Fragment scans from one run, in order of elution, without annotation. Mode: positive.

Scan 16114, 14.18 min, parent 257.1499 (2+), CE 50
[
70.0651 22%
84.0807 100%
86.0963 7%
98.0601 25%
98.0964 75%
110.0712 56%
126.0552 7%
129.1024 14%
139.0860 27%
176.6911 6%
223.1433 30%
228.4176 62%
228.4436 6%
249.6797 5%
]

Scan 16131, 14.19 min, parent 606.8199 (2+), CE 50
[
135.5320 13%
159.9309 11%
171.0773 15%
215.0595 10%
226.9647 11%
228.4118 100%
797.4369 12%
818.2162 11%
1102.1367 13%
]

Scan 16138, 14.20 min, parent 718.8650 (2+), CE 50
[
171.0766 20%
187.1082 20%
208.3604 5%
226.5511 6%
228.4185 18%
357.1776 10%
565.6550 5%
625.3048 15%
625.8069 6%
627.1709 5%
633.8082 9%
683.3491 9%
718.8652 100%
1063.5164 6%
]

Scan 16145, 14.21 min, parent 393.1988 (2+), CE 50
[
84.0810 25%
86.0602 10%
108.3409 7%
228.4175 100%
229.2122 8%
]

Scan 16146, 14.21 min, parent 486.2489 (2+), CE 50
[
143.1695 11%
145.0603 12%
222.0263 10%
228.4176 100%
]

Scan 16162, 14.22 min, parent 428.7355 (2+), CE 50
[
113.8392 28%
129.1027 89%
158.0944 33%
175.1178 30%
228.4181 100%
314.9558 28%
331.2092 31%
397.7976 32%
625.5298 27%
631.3494 33%
]

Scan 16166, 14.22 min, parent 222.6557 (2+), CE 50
[
60.0556 20%
70.0650 100%
75.2497 8%
86.0965 19%
98.0005 7%
112.0871 9%
116.9534 7%
174.4001 7%
228.4075 39%
427.1089 7%
]

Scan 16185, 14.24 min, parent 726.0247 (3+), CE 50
[
228.2704 31%
228.3280 41%
228.3876 86%
228.4362 100%
228.4478 78%
247.0194 28%
425.7596 30%
865.4194 31%
865.9305 44%
871.0529 34%
]

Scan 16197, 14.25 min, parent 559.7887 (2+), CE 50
[
123.7865 12%
124.7307 9%
228.4171 100%
350.2533 10%
460.9041 10%
492.9644 10%
559.7903 13%
1102.8866 11%
]

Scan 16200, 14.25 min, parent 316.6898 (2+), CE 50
[
70.0653 21%
84.0805 76%
86.0964 28%
86.6353 13%
126.7188 12%
129.1026 23%
138.0688 12%
189.2828 14%
228.4174 100%
241.1304 14%
]

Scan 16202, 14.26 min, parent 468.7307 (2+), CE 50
[
228.4195 100%
304.2904 38%
402.2979 33%
610.1930 31%
]

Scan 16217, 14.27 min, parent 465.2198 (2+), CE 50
[
129.1020 20%
143.0818 23%
171.0758 22%
228.4006 86%
228.4330 100%
700.6854 17%
]

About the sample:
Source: Escherichia coli
MS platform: Thermo Orbitrap Exploris 240
Dose: 4x MIC
Material: culture supernatant
Strain: clinical isolate
Time: 4 h
Data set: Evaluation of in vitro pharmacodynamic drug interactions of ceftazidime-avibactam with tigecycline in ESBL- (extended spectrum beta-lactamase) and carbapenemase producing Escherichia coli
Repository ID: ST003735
